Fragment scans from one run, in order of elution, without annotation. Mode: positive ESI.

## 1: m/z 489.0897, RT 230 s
487.0949, 100 / 453.1111, 54 / 489.0906, 54 / 451.1157, 52 / 284.1640, 31 / 452.1199, 28 / 394.1953, 23 / 394.2356, 17 / 455.1218, 14 / 226.1806, 12 /
487.2853, 10 / 179.0052, 10 / 446.8666, 10 / 296.1617, 9 / 438.6620, 9 / 174.9990, 9 / 440.2392, 9 / 350.8959, 9 / 282.2006, 9 / 133.1015, 9 /
210.1114, 9 / 312.2370, 8

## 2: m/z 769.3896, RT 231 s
437.1924, 100 / 438.1942, 40 / 355.1864, 18 / 487.0957, 6 / 451.1179, 5 / 753.3779, 5 / 225.1341, 5 / 223.1346, 5 / 436.9545, 4 / 97.0652, 4 /
485.0591, 4 / 444.1569, 4 / 455.2152, 4 / 493.3708, 4 / 151.9711, 4 / 432.2076, 4 / 434.0427, 4 / 441.1584, 4 / 673.3687, 4 / 148.1214, 4 /
297.1491, 4 / 439.1994, 4

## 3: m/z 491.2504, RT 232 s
491.2525, 100 / 489.0966, 24 / 394.2010, 19 / 453.1162, 18 / 395.2048, 9 / 454.1260, 8 / 285.1627, 6 / 370.1749, 6 / 411.2165, 6 / 427.6805, 6 /
488.0925, 6 / 444.1613, 5 / 258.1535, 5 / 488.2527, 5 / 236.0722, 5 / 418.1352, 5 / 380.1761, 5 / 192.0695, 5 / 452.1212, 5 / 55.9529, 5 /
149.0993, 5 / 353.4323, 5

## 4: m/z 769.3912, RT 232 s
437.1942, 100 / 438.1973, 37 / 355.1859, 29 / 437.2557, 12 / 439.2099, 7 / 538.1384, 6 / 439.1833, 6 / 393.9529, 6 / 441.1378, 5 / 530.2351, 5 /
302.1624, 5 / 438.8708, 5 / 197.0970, 5 / 432.2576, 5 / 435.2876, 5 / 149.0976, 5 / 263.1278, 5 / 576.9293, 5 / 634.3313, 5 / 207.1160, 5 /
331.1924, 5 / 455.2962, 5

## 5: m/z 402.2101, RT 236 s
388.2308, 100 / 370.2199, 42 / 178.0656, 23 / 356.2102, 22 / 352.1682, 18 / 338.1891, 18 / 204.0826, 16 / 192.0804, 16 / 188.0514, 14 / 368.2066, 12 /
159.1224, 11 / 176.0564, 11 / 196.1115, 11 / 257.1468, 11 / 131.0746, 10 / 136.0244, 10 / 329.0835, 10 / 362.6704, 10 / 256.1169, 9 / 285.9678, 9 /
386.2110, 9 / 166.0276, 9

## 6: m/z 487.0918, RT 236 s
487.0899, 100 / 451.1161, 93 / 284.1625, 59 / 394.1992, 50 / 453.1169, 50 / 291.1222, 47 / 411.2520, 45 / 466.2628, 44 / 376.1899, 40 / 465.0773, 40 /
334.1759, 39 / 389.3630, 39 / 459.2195, 38 / 447.3037, 36 / 148.0848, 36 / 161.0968, 36 / 179.0083, 36 / 353.7273, 36 / 126.0019, 34 / 190.0518, 34 /
465.6913, 34 / 229.0782, 34

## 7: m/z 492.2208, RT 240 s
492.2231, 100 / 489.0928, 11 / 202.1185, 10 / 284.1629, 10 / 394.2052, 9 / 490.0902, 8 / 453.1104, 8 / 454.1070, 7 / 121.8980, 6 / 208.9920, 6 /
116.0604, 6 / 301.1762, 6 / 175.1118, 6 / 261.1423, 6 / 134.0699, 6 / 302.1711, 6 / 434.8887, 5 / 125.0586, 5 / 151.0767, 5 / 240.1351, 5 /
243.0681, 5 / 413.2729, 5

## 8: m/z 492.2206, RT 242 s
492.2235, 100 / 489.0885, 16 / 202.1222, 10 / 453.1136, 10 / 284.1641, 9 / 490.2460, 7 / 301.1790, 7 / 394.1912, 6 / 387.1553, 6 / 476.1747, 5 /
315.2018, 5 / 249.1256, 5 / 298.1482, 5 / 393.1588, 5 / 255.1272, 5 / 415.2825, 5 / 417.0406, 5 / 490.0963, 5 / 370.7087, 5 / 434.1711, 5 /
194.1209, 5 / 240.0982, 5

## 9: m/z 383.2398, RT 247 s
281.1364, 100 / 383.2404, 78 / 282.1384, 20 / 365.2295, 10 / 255.1227, 5 / 269.1344, 5 / 156.0410, 5 / 169.0456, 5 / 381.2061, 5 / 188.0284, 5 /
366.2393, 4 / 306.1433, 4 / 365.1495, 4 / 381.2571, 4 / 343.1756, 4 / 161.0336, 4 / 189.0652, 4 / 283.1355, 4 / 194.0957, 4 / 176.0562, 4 /
251.8028, 4 / 171.0142, 4

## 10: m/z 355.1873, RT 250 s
355.1869, 100 / 297.1473, 7 / 197.1328, 6 / 204.9384, 6 / 281.1645, 6 / 311.1716, 6 / 268.7228, 5 / 133.1081, 5 / 258.9273, 5 / 135.0834, 5 /
296.8603, 5 / 212.9073, 5 / 251.1746, 5 / 330.0984, 5 / 213.1601, 5 / 255.1795, 5 / 319.1715, 5 / 163.9641, 4 / 195.1174, 4 / 234.0940, 4 /
310.9961, 4 / 290.0806, 4

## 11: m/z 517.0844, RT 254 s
515.0875, 100 / 517.0812, 59 / 481.1076, 38 / 479.1075, 28 / 202.0823, 22 / 350.1132, 16 / 206.9939, 15 / 227.1000, 12 / 300.1271, 11 / 305.1235, 11 /
101.0066, 10 / 257.1304, 10 / 463.2158, 10 / 420.3388, 10 / 452.8155, 10 / 514.3748, 10 / 386.0080, 10 / 127.0832, 10 / 134.1020, 9 / 280.1107, 9 /
145.0989, 9 / 275.9853, 9

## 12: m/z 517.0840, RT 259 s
515.0873, 100 / 517.0869, 83 / 479.1079, 61 / 202.0824, 39 / 481.1068, 24 / 480.1252, 15 / 482.1041, 12 / 203.0874, 11 / 350.1113, 10 / 179.0042, 9 /
134.1031, 7 / 452.3104, 7 / 212.0777, 7 / 208.0046, 7 / 272.1169, 7 / 390.0598, 7 / 143.0849, 6 / 183.0006, 6 / 288.6972, 6 / 293.2127, 6 /
341.1140, 6 / 444.0435, 6

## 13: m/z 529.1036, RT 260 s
529.1036, 100 / 202.0835, 48 / 493.1248, 21 / 179.0002, 12 / 495.1248, 11 / 203.0893, 8 / 494.1343, 7 / 446.0522, 6 / 527.2228, 6 / 350.1193, 6 /
447.0518, 5 / 445.0804, 4 / 496.1328, 4 / 444.1401, 4 / 427.6555, 4 / 353.8626, 4 / 408.0689, 4 / 463.5126, 4 / 494.2643, 4 / 133.8995, 4 /
71.9165, 4 / 148.9802, 4

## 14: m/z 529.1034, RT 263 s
529.1016, 100 / 202.0829, 79 / 493.1285, 32 / 495.1204, 26 / 444.0476, 8 / 494.1231, 8 / 527.2232, 8 / 448.1121, 7 / 206.9911, 7 / 470.3416, 6 /
496.1305, 6 / 143.0301, 6 / 180.0934, 6 / 446.0499, 6 / 272.1296, 6 / 408.0723, 6 / 148.9921, 5 / 160.8997, 5 / 170.9647, 5 / 410.8281, 5 /
463.3488, 5 / 182.1291, 5

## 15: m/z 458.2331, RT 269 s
458.2316, 100 / 381.2019, 11 / 111.0297, 6 / 164.1120, 6 / 197.1385, 6 / 344.6632, 6 / 230.0643, 6 / 332.8890, 6 / 399.9161, 6 / 221.1023, 6 /
373.9653, 6 / 382.2375, 6 / 329.2421, 5 / 382.1994, 5 / 438.1821, 5 / 222.1542, 5 / 139.1105, 5 / 336.1436, 5 / 153.0944, 5 / 377.9210, 5 /
135.1112, 5 / 327.9252, 5

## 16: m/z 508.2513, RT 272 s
508.2524, 100 / 406.0612, 13 / 244.9615, 8 / 428.2762, 6 / 208.9924, 6 / 366.2367, 5 / 209.0134, 5 / 332.1342, 5 / 373.2037, 5 / 404.0536, 5 /
424.0610, 5 / 479.2458, 5 / 202.1246, 4 / 462.7068, 4 / 466.9939, 4 / 356.1498, 4 / 338.0806, 4 / 143.0254, 4 / 385.7191, 4 / 325.1379, 4 /
367.9391, 4 / 134.0953, 4

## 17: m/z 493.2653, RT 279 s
493.2676, 100 / 396.2134, 16 / 286.1776, 11 / 491.2162, 9 / 195.1006, 8 / 230.0943, 8 / 251.0988, 8 / 461.0250, 8 / 399.1876, 8 / 272.1201, 8 /
432.1238, 8 / 176.8942, 7 / 364.1951, 7 / 161.1320, 7 / 447.8843, 7 / 217.1392, 7 / 239.0679, 7 / 406.0544, 7 / 173.0450, 6 / 223.1192, 6 /
245.1263, 6 / 441.2451, 6

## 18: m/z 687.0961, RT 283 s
687.1001, 100 / 410.0812, 62 / 651.1171, 47 / 264.0281, 32 / 652.1305, 20 / 591.1006, 14 / 653.1234, 14 / 412.0800, 12 / 411.0823, 10 / 654.1222, 9 /
189.1036, 9 / 607.1364, 9 / 452.0843, 8 / 593.0823, 8 / 133.1082, 7 / 562.8119, 7 / 642.7700, 7 / 408.1032, 7 / 224.8264, 7 / 319.0936, 7 /
484.5809, 7 / 308.1702, 6

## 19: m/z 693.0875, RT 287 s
691.0956, 100 / 690.0965, 66 / 689.0897, 52 / 264.0311, 45 / 412.0839, 37 / 653.1194, 29 / 265.0308, 26 / 652.1116, 20 / 654.1163, 18 / 455.0963, 17 /
454.0803, 15 / 413.0728, 15 / 414.0775, 14 / 609.1211, 12 / 410.0826, 12 / 608.1285, 12 / 656.1072, 10 / 411.0817, 10 / 198.1236, 10 / 482.0694, 10 /
659.2190, 10 / 689.3390, 9

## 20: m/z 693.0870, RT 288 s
690.1008, 100 / 264.0308, 68 / 689.0988, 67 / 691.0953, 66 / 653.1219, 55 / 412.0775, 43 / 654.1212, 31 / 413.0816, 27 / 693.0911, 26 / 410.0825, 23 /
265.0313, 23 / 266.0271, 16 / 652.1277, 14 / 454.0851, 12 / 655.1170, 11 / 354.7467, 11 / 368.0870, 10 / 674.1177, 10 / 414.0685, 10 / 411.0858, 9 /
205.0158, 9 / 442.2293, 9

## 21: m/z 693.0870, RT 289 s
691.0975, 100 / 690.0974, 79 / 689.0967, 67 / 412.0750, 45 / 653.1206, 38 / 413.0771, 33 / 264.0319, 31 / 654.1208, 28 / 265.0312, 24 / 651.1215, 23 /
693.0923, 22 / 411.0811, 18 / 454.0840, 16 / 609.1315, 15 / 655.1265, 14 / 266.0258, 14 / 410.0871, 13 / 367.0956, 10 / 455.0897, 10 / 652.1225, 10 /
452.0922, 9 / 369.1048, 8

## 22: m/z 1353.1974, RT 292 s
689.0914, 100 / 687.0977, 39 / 690.0951, 30 / 688.1049, 29 / 651.1194, 18 / 691.0929, 16 / 652.1213, 14 / 654.1444, 12 / 653.1248, 11 / 651.1911, 10 /
1018.5156, 9 / 597.3038, 9 / 690.2636, 9 / 1245.8076, 8 / 1287.6019, 8 / 688.2779, 8 / 1142.8575, 8 / 165.1259, 7 / 508.2111, 7 / 690.3525, 7 /
1229.9878, 7 / 180.0854, 7

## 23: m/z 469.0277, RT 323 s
241.0752, 100 / 469.0279, 34 / 435.0510, 15 / 421.2044, 13 / 71.8826, 12 / 123.0875, 11 / 177.0743, 11 / 258.2168, 11 / 305.1096, 11 / 203.1160, 10 /
276.0911, 10 / 351.1524, 10 / 252.9442, 10 / 286.0246, 10 / 242.0827, 10 / 340.1438, 9 / 450.7830, 9 / 330.1129, 9 / 336.2492, 9 / 394.0110, 9 /
206.1169, 9 / 397.0802, 9

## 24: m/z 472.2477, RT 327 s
472.2484, 100 / 241.0781, 26 / 469.0230, 13 / 470.0305, 11 / 429.2259, 8 / 249.0466, 8 / 367.6676, 7 / 247.9233, 7 / 372.0121, 7 / 444.1516, 7 /
203.1184, 6 / 206.1140, 6 / 437.0866, 6 / 76.9593, 6 / 426.2438, 6 / 407.2652, 6 / 152.0861, 6 / 149.1062, 6 / 150.0873, 6 / 216.9604, 6 /
188.0525, 5 / 330.8111, 5

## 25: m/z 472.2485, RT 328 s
472.2517, 100 / 241.0770, 11 / 441.0281, 7 / 154.0834, 7 / 172.0753, 7 / 289.9294, 6 / 362.1244, 6 / 203.1234, 6 / 204.1301, 6 / 469.3579, 6 /
162.0354, 6 / 219.1414, 6 / 251.0958, 6 / 292.8888, 6 / 330.1113, 6 / 254.7837, 6 / 427.2119, 6 / 447.2109, 6 / 220.9335, 6 / 147.0910, 5 /
469.0301, 5 / 265.0388, 5

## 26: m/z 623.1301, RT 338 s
343.1259, 100 / 623.1326, 39 / 621.1318, 36 / 246.0748, 18 / 243.0848, 16 / 344.1225, 16 / 288.1219, 14 / 544.7710, 11 / 552.3157, 11 / 485.3204, 10 /
336.1611, 10 / 534.7478, 10 / 560.1835, 10 / 576.2721, 10 / 200.9543, 10 / 428.2716, 10 / 563.3064, 10 / 229.0686, 9 / 490.2351, 9 / 528.4835, 9 /
131.0834, 8 / 373.6682, 8

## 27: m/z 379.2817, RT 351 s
379.2814, 100 / 111.8850, 4 / 359.3949, 4 / 325.0013, 4 / 222.9499, 4 / 235.1306, 4 / 313.1657, 4 / 376.2164, 4 / 377.2259, 4 / 267.1111, 4 /
268.8795, 3 / 312.1275, 3 / 315.1962, 3 / 320.7809, 3 / 348.6692, 3 / 226.0874, 3 / 283.1572, 3 / 318.0489, 3 / 361.3181, 3 / 295.1619, 3 /
298.9560, 3 / 368.8214, 3

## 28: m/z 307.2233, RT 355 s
307.2242, 100 / 305.2061, 13 / 241.1540, 10 / 178.9867, 10 / 283.9316, 9 / 228.1573, 8 / 253.0996, 8 / 305.1638, 8 / 267.1982, 7 / 197.0296, 7 /
247.9205, 7 / 200.8588, 7 / 95.0965, 7 / 219.1032, 7 / 112.0746, 6 / 263.1790, 6 / 263.1177, 6 / 282.9330, 6 / 117.0661, 6 / 175.1463, 6 /
212.2256, 6 / 248.9276, 6

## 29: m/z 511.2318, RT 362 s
511.2337, 100 / 414.1802, 11 / 230.0766, 5 / 416.1743, 4 / 305.9166, 4 / 508.7984, 4 / 151.1523, 4 / 188.0537, 4 / 209.0965, 4 / 418.9441, 4 /
358.1767, 4 / 324.9041, 3 / 509.3047, 3 / 319.1215, 3 / 392.8224, 3 / 152.0566, 3 / 164.0838, 3 / 205.0437, 3 / 275.2581, 3 / 311.1082, 3 /
347.1708, 3 / 478.0083, 3

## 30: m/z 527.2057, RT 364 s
527.2062, 100 / 273.1028, 9 / 368.6605, 9 / 250.7204, 9 / 209.0994, 9 / 511.7210, 8 / 188.0598, 8 / 134.0973, 8 / 391.1398, 8 / 355.1920, 8 /
479.2755, 7 / 150.0580, 7 / 190.0515, 7 / 324.8503, 7 / 344.2232, 7 / 345.2099, 7 / 501.1234, 7 / 447.1432, 7 / 439.1445, 6 / 486.8041, 6 /
429.4467, 6 / 444.8523, 6

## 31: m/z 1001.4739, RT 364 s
511.2322, 100 / 513.2307, 46 / 512.2352, 32 / 514.2331, 12 / 515.2349, 5 / 414.1758, 3 / 512.3309, 2 / 516.2308, 2 / 788.7517, 1 / 230.0752, 1 /
765.9661, 1 / 494.6923, 1 / 248.9743, 1 / 516.6035, 1 / 128.0678, 1 / 511.8930, 1 / 366.8703, 1 / 481.9591, 1 / 897.2908, 1 / 177.1166, 1 /
204.2067, 1 / 496.5223, 1

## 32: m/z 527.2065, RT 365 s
527.2050, 100 / 188.0482, 9 / 137.0661, 7 / 525.3404, 7 / 465.0722, 6 / 205.1206, 6 / 413.2639, 6 / 340.1545, 6 / 136.0891, 6 / 212.0860, 6 /
203.0875, 6 / 242.9124, 6 / 266.1413, 5 / 466.7392, 5 / 468.2756, 5 / 234.1821, 5 / 431.3957, 5 / 135.0486, 5 / 204.8813, 5 / 207.0150, 5

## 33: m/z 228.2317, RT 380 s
228.2313, 100 / 218.0496, 10 / 187.1296, 10 / 133.0668, 10 / 154.0439, 8 / 152.0690, 8 / 163.9398, 8 / 193.9543, 8 / 203.0793, 8 / 102.0898, 7 /
186.9447, 7 / 221.9614, 7 / 126.9599, 7 / 181.0724, 6 / 226.1353, 6 / 181.9546, 6 / 183.2106, 6 / 164.1095, 6 / 186.0992, 6 / 194.8979, 6 /
212.1646, 6 / 215.9795, 6

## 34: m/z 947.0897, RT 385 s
447.0686, 100 / 485.0380, 92 / 483.0427, 75 / 449.0618, 64 / 451.0595, 44 / 486.0465, 41 / 450.0661, 35 / 448.0680, 28 / 487.0389, 22 / 484.0491, 21 /
389.1084, 16 / 489.0421, 14 / 453.0571, 10 / 488.0302, 10 / 452.0555, 9 / 181.0160, 8 / 943.9962, 7 / 207.0009, 7 / 509.3287, 7 / 690.2162, 7 /
431.5035, 6 / 941.5816, 6

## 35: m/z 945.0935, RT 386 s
485.0395, 100 / 483.0448, 84 / 447.0646, 70 / 449.0627, 59 / 484.0482, 30 / 487.0352, 22 / 486.0403, 17 / 451.0590, 15 / 488.0345, 14 / 450.0643, 12 /
448.0708, 11 / 489.0368, 9 / 241.0724, 8 / 333.6590, 8 / 206.9995, 7 / 389.1662, 6 / 484.9056, 6 / 358.1918, 6 / 449.1362, 6 / 329.0215, 6 /
204.0560, 6 / 233.8838, 6

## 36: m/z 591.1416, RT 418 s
591.1420, 100 / 589.1441, 77 / 226.9539, 11 / 495.0955, 10 / 494.0833, 10 / 427.8069, 9 / 269.1373, 8 / 456.2000, 8 / 496.8508, 7 / 448.2679, 7 /
263.1529, 7 / 504.2027, 7 / 515.9714, 7 / 528.7679, 7 / 111.0422, 7 / 315.1518, 7 / 384.0474, 7 / 520.3209, 6 / 561.4380, 6 / 331.1841, 6 /
307.1783, 6 / 270.9723, 6

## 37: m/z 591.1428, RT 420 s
591.1409, 100 / 589.1424, 68 / 230.0785, 5 / 494.0855, 5 / 492.0928, 3 / 111.0447, 2 / 231.0801, 2 / 588.9232, 2 / 133.0262, 1 / 495.0956, 1 /
427.0808, 1 / 559.1038, 1 / 557.1130, 1 / 588.8719, 1 / 589.2979, 1 / 546.8288, 1 / 288.1065, 1 / 463.0699, 1 / 497.0812, 1 / 406.4941, 1 /
492.8434, 1 / 341.1538, 1

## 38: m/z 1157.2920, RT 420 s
591.1395, 100 / 589.1445, 93 / 592.1429, 39 / 590.1451, 39 / 594.1453, 16 / 593.1359, 15 / 589.2076, 11 / 741.2149, 7 / 1051.0585, 7 / 230.0773, 6 /
1042.3844, 6 / 430.9122, 6 / 208.0903, 6 / 921.9204, 5 / 243.0520, 5 / 248.1520, 5 / 585.2711, 5 / 200.9290, 5 / 338.1605, 5 / 1008.6415, 5 /
591.4724, 5 / 802.6588, 5

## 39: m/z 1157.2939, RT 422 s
591.1410, 100 / 589.1445, 98 / 592.1382, 36 / 594.1326, 30 / 593.1399, 24 / 590.1465, 22 / 1052.7307, 8 / 898.6209, 7 / 953.6885, 6 / 1071.2817, 6 /
269.0392, 6 / 318.1303, 6 / 588.3329, 6 / 588.8062, 6 / 922.1019, 6 / 485.1762, 6 / 757.4077, 6 / 1066.1672, 6 / 594.6113, 5 / 842.2770, 5 /
884.5711, 5 / 919.6557, 5

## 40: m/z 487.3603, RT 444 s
487.3584, 100 / 364.2108, 11 / 476.2352, 11 / 376.0699, 10 / 383.1504, 10 / 384.7385, 10 / 161.1297, 9 / 466.1253, 8 / 485.3627, 8 / 286.9413, 8 /
315.1909, 8 / 401.1551, 8 / 420.1923, 8 / 467.1917, 8 / 302.1550, 8 / 176.0272, 7 / 484.4319, 7 / 410.8404, 7 / 485.0322, 7 / 308.9044, 7

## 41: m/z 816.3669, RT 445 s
816.3694, 100 / 462.1844, 49 / 660.2513, 28 / 463.1880, 16 / 661.2494, 12 / 436.1682, 10 / 814.3524, 10 / 509.1736, 10 / 798.3550, 8 / 663.2722, 8 /
768.3459, 7 / 465.1721, 7 / 646.2377, 7 / 662.2506, 6 / 297.2026, 6 / 786.3516, 6 / 476.2095, 6 / 800.3382, 6 / 276.0982, 6 / 275.0871, 5 /
247.0690, 5 / 351.1381, 5

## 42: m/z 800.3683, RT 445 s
798.3583, 100 / 800.3740, 40 / 716.3090, 12 / 596.8522, 11 / 677.2891, 11 / 350.1020, 10 / 781.4030, 10 / 633.6890, 9 / 336.1694, 9 / 143.0822, 9 /
688.7833, 9 / 111.0655, 8 / 698.3043, 8 / 178.0852, 8 / 463.1824, 8 / 335.2322, 8 / 222.0565, 8 / 370.8850, 7 / 504.7624, 7 / 719.3678, 7 /
733.7304, 7 / 125.0408, 7

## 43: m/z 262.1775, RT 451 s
262.1780, 100 / 168.9306, 8 / 168.9590, 8 / 236.1422, 8 / 136.0755, 8 / 220.1387, 7 / 241.1140, 7 / 162.9744, 7 / 135.0489, 6 / 224.9399, 6 /
221.0196, 6 / 233.1755, 6 / 233.1391, 5

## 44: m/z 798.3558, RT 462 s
798.3568, 100 / 462.1786, 19 / 716.3167, 9 / 709.1896, 8 / 707.2086, 8 / 454.2627, 8 / 683.3298, 8 / 480.2908, 7 / 766.1856, 7 / 221.9787, 7 /
257.1843, 7 / 795.5516, 7 / 463.1871, 7 / 730.7495, 6 / 745.3926, 6 / 135.0484, 6 / 633.9725, 6 / 377.9781, 6 / 687.7177, 6 / 476.1992, 6 /
717.3232, 6 / 460.9047, 6

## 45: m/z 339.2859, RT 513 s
339.2853, 100 / 286.8394, 7 / 239.9278, 7 / 187.0014, 6 / 337.2641, 6 / 308.8651, 6 / 320.7375, 6 / 263.1234, 5 / 149.0452, 5 / 337.1052, 5

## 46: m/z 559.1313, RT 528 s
559.1292, 100 / 288.9243, 12 / 301.2120, 12 / 302.2176, 11 / 424.9039, 9 / 556.3556, 8 / 536.5170, 8 / 216.9259, 7 / 250.9473, 7 / 289.0755, 7 /
522.2791, 7 / 449.7563, 7 / 352.8916, 6 / 513.1130, 6 / 285.0120, 6 / 557.1446, 6 / 400.8634, 6 / 319.2245, 6 / 324.2155, 6 / 133.1103, 6 /
277.1867, 6 / 253.0959, 6

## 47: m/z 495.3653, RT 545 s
495.3665, 100 / 226.9469, 4 / 288.9237, 4 / 381.2943, 2 / 382.3112, 2 / 362.9278, 2 / 256.2118, 1 / 457.3098, 1 / 493.1527, 1 / 188.1000, 1 /
220.9320, 1 / 393.6670, 1 / 194.9365, 1 / 459.5216, 1 / 379.6636, 1 / 271.3063, 1 / 476.4254, 1 / 407.2609, 1 / 450.8756, 1 / 242.2824, 1 /
163.8620, 1 / 286.7249, 1

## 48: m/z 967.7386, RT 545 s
495.3651, 100 / 496.3669, 33 / 497.3661, 16 / 222.2755, 4 / 855.2890, 3 / 288.9165, 3 / 158.9639, 3 / 185.0395, 3 / 285.8291, 3 / 921.6664, 3 /
851.1611, 2 / 858.7677, 2 / 269.7022, 2 / 498.9022, 2 / 768.2591, 2 / 965.4369, 2 / 324.3015, 2 / 424.9029, 2 / 937.6515, 2 / 226.9562, 2 /
228.9543, 2 / 633.1564, 2

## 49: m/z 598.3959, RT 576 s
598.3972, 100 / 430.9313, 12 / 226.9538, 7 / 342.9208, 7 / 212.9769, 7 / 158.9614, 7 / 274.1629, 7 / 595.9266, 7 / 570.8669, 7 / 562.3625, 7 /
595.8641, 6 / 522.6069, 6 / 294.9371, 6 / 502.8893, 6 / 362.9405, 5 / 534.8817, 5 / 547.5878, 5 / 414.8030, 5 / 556.8253, 5 / 413.2599, 5

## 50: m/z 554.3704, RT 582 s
554.3747, 100 / 552.6205, 15 / 216.9370, 12 / 166.0863, 12 / 113.1326, 10 / 133.0943, 10 / 235.1244, 10 / 282.9093, 10 / 473.4761, 9 / 430.9124, 9 /
420.8899, 9 / 362.9238, 8 / 441.2703, 8 / 455.7621, 8 / 231.1916, 8 / 314.7914, 8 / 269.3136, 8 / 541.5105, 8 / 510.8480, 7

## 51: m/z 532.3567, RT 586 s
532.3597, 100 / 529.8832, 15 / 530.3869, 8 / 277.1606, 7 / 95.9349, 7 / 529.8134, 7 / 292.1468, 7 / 530.5311, 7 / 395.7358, 7 / 468.7977, 7 /
362.9204, 6 / 246.8592, 6 / 395.8823, 6 / 298.9183, 6 / 441.8145, 6 / 158.9636, 6 / 249.1536, 6 / 289.0794, 6 / 363.7930, 6 / 499.9039, 6 /
529.3907, 6 / 282.3106, 6

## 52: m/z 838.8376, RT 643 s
226.9507, 100 / 702.8713, 30 / 566.8905, 20 / 294.9419, 18 / 430.9119, 17 / 158.9636, 14 / 634.8775, 14 / 362.9269, 13 / 441.3000, 12 / 704.8496, 11 /
770.7394, 9 / 305.8578, 9 / 190.9254, 9 / 421.3355, 9 / 476.1569, 8 / 630.7107, 8 / 716.3093, 8 / 232.0915, 8 / 758.7484, 8 / 568.0416, 7 /
403.2707, 7 / 182.9790, 7

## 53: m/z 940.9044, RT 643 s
522.5972, 100 / 226.9518, 36 / 523.5957, 31 / 158.9635, 11 / 362.9294, 11 / 438.5006, 9 / 586.2498, 9 / 432.9232, 9 / 553.2200, 8 / 159.9670, 8 /
439.4997, 8 / 303.0690, 8 / 896.7435, 8 / 397.2260, 8 / 504.2567, 8 / 784.7999, 8 / 886.2957, 8 / 548.2501, 8 / 491.7754, 7 / 634.8263, 7 /
900.7175, 7 / 363.9145, 7

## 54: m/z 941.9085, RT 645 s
522.5961, 100 / 226.9516, 30 / 523.6014, 29 / 158.9637, 22 / 430.9177, 18 / 441.3029, 11 / 939.5966, 11 / 362.9366, 10 / 439.5093, 8 / 524.6046, 8 /
537.2989, 8 / 454.7701, 7 / 566.8966, 7 / 292.9477, 7 / 442.3179, 7 / 228.9621, 7 / 606.2165, 7 / 896.7223, 7 / 360.1662, 6 / 634.9006, 6 /
847.2846, 6 / 432.9369, 6

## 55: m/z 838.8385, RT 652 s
226.9518, 100 / 362.9238, 29 / 158.9649, 29 / 430.9153, 23 / 702.8692, 21 / 634.9050, 18 / 634.8701, 16 / 566.8854, 15 / 498.9002, 15 / 227.9503, 15 /
770.8659, 11 / 702.9807, 9 / 366.9070, 9 / 295.9643, 8 / 431.9239, 8 / 441.3098, 8 / 90.9753, 8 / 291.1966, 8 / 332.8328, 8 / 363.9278, 8 /
475.9293, 8 / 305.1811, 8

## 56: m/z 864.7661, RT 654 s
441.3004, 100 / 442.3049, 87 / 443.3053, 43 / 320.8694, 21 / 444.3117, 18 / 728.7861, 17 / 388.8554, 15 / 226.9544, 13 / 709.7390, 12 / 250.9356, 11 /
406.9027, 11 / 517.1582, 11 / 797.7610, 10 / 341.2029, 10 / 447.8977, 10 / 457.2690, 10 / 242.9226, 10 / 243.9381, 10 / 404.9281, 10 / 796.8864, 10 /
864.7660, 10 / 445.0721, 9

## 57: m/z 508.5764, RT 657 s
508.5791, 100 / 441.2967, 48 / 442.2978, 16 / 226.9482, 12 / 306.9053, 12 / 308.2259, 12 / 257.2602, 12 / 184.8848, 12 / 318.7948, 9 / 332.8454, 9 /
202.9346, 8 / 329.0146, 8 / 195.0396, 7 / 424.1386, 7 / 285.3033, 7 / 302.8229, 7 / 378.8230, 7 / 256.2549, 7 / 311.8849, 7 / 469.7936, 6 /
443.2924, 6 / 505.3288, 6

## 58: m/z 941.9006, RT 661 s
522.5938, 100 / 523.6014, 68 / 226.9516, 42 / 524.6000, 13 / 158.9632, 12 / 362.9304, 12 / 635.8981, 11 / 533.2496, 10 / 294.9432, 9 / 327.2228, 8 /
777.5570, 8 / 442.3000, 8 / 523.1812, 8 / 430.9238, 8 / 393.3084, 8 / 525.5966, 8 / 566.8984, 8 / 579.2541, 8 / 665.2206, 8 / 737.8549, 7 /
521.8981, 7 / 310.9858, 7

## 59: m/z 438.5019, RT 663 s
438.5039, 100 / 315.1502, 10 / 278.0073, 6 / 371.1657, 5 / 263.0766, 5 / 285.3362, 5 / 436.2304, 5 / 422.9319, 5 / 321.6634, 4 / 423.8411, 4 /
365.9539, 4 / 385.3452, 4 / 166.9141, 4 / 229.0007, 4 / 374.9720, 4 / 325.0959, 4 / 186.2249, 4 / 306.1619, 4 / 406.2114, 4 / 436.4923, 4 /
419.3904, 4 / 182.8936, 4

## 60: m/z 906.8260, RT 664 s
226.9519, 100 / 362.9232, 34 / 702.8591, 32 / 634.8771, 28 / 158.9631, 27 / 770.8542, 21 / 494.5633, 20 / 575.2643, 17 / 430.9178, 15 / 904.5651, 14 /
903.5638, 14 / 498.8950, 13 / 569.3674, 13 / 566.8904, 12 / 903.1349, 11 / 489.3212, 10 / 606.2842, 10 / 519.2446, 10 / 230.9413, 10 / 312.1741, 10 /
468.5576, 9 / 427.8577, 9

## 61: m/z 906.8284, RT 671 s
226.9506, 100 / 904.5585, 33 / 362.9240, 30 / 494.5648, 29 / 634.8710, 22 / 903.5766, 21 / 770.8509, 21 / 566.8906, 18 / 430.9149, 17 / 158.9615, 17 /
703.8995, 13 / 521.2501, 13 / 838.8726, 12 / 371.8775, 12 / 838.8360, 12 / 660.8690, 12 / 506.2155, 11 / 414.2841, 11 / 269.9442, 11 / 576.2647, 11 /
662.3263, 11 / 745.8605, 11

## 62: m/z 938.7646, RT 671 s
522.5944, 100 / 226.9496, 75 / 523.6055, 28 / 634.8689, 17 / 628.2327, 15 / 566.8815, 14 / 498.8937, 14 / 362.9192, 13 / 770.8536, 13 / 693.2957, 12 /
227.9675, 12 / 430.9148, 11 / 298.9109, 11 / 219.0821, 10 / 523.4897, 10 / 923.5042, 10 / 127.9935, 10 / 570.3817, 10 / 606.7430, 10 / 936.7801, 10 /
291.2930, 10 / 323.8679, 10

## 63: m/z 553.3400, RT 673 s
497.5350, 100 / 498.5405, 39 / 550.9204, 17 / 441.4432, 17 / 499.5379, 13 / 509.8227, 12 / 258.1047, 11 / 147.0684, 10 / 353.0797, 9 / 503.2449, 9 /
321.0617, 8 / 435.4549, 8 / 205.0906, 8 / 550.2054, 8 / 465.7397, 8 / 497.3711, 8 / 253.0155, 8 / 363.1163, 8 / 387.3912, 8 / 442.4278, 8 /
459.5561, 8 / 422.1144, 7

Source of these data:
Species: Cyanobacteria
Mass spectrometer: maXis
Study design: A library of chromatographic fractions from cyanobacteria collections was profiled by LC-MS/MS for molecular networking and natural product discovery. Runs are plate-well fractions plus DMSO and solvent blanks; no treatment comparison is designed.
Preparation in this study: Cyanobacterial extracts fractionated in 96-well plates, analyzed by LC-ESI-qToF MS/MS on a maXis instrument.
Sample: method: LC-ESI-qToF MS/MS, maXis
Dataset: Cyanobacteria
